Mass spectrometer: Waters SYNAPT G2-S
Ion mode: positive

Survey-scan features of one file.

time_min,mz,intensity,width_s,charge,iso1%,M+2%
9.93,759.978,8.1e3,30,-,-,-
9.93,769.478,7.7e3,39,-,-,-
9.93,755.878,7.3e3,26,-,-,-
9.93,704.434,7.1e3,77,-,-,-
9.93,719.609,6.9e3,39,-,-,-
9.93,774.988,6.7e3,73,-,-,-
9.93,726.065,6.3e3,47,-,-,-
9.93,755.083,5.8e3,59,-,-,-
10.01,696.439,1.5e4,48,-,-,-
10.01,671.427,1.4e4,69,-,-,-
10.01,690.434,1.3e4,51,-,-,-
10.01,701.444,1.3e4,26,-,-,-
10.01,672.426,1.1e4,51,2,64,-
10.01,688.441,1.0e4,26,-,-,-
10.01,710.462,1.0e4,72,-,-,-
10.01,814.513,9.0e3,47,-,-,-
10.01,707.437,8.1e3,51,-,-,-
10.01,737.870,7.3e3,21,-,-,-
10.01,732.476,7.1e3,33,-,-,-
10.01,784.305,6.4e3,54,-,-,-
10.07,738.465,1.8e4,64,-,-,-
10.07,700.440,1.5e4,30,-,-,-
10.07,776.494,1.4e4,77,-,-,-
10.07,730.456,1.3e4,81,-,-,-
10.07,689.444,1.2e4,33,-,-,-
10.07,784.497,1.1e4,64,-,-,-
10.07,712.630,9.8e3,17,-,-,-
10.07,678.247,9.4e3,35,-,-,-
10.07,661.420,9.2e3,47,-,-,-
10.07,690.846,8.6e3,16,-,-,-
10.07,731.279,8.0e3,42,-,-,-
10.07,675.251,7.9e3,38,-,-,-
10.07,819.530,7.9e3,65,-,-,-
10.07,660.428,7.3e3,33,-,-,-
10.07,737.670,6.2e3,17,-,-,-
10.07,681.930,6.1e3,30,-,-,-
10.15,741.462,1.5e4,65,-,-,-
10.15,722.462,1.3e4,72,-,-,-
10.15,705.457,1.1e4,38,-,-,-
10.15,684.435,1.1e4,54,-,-,-
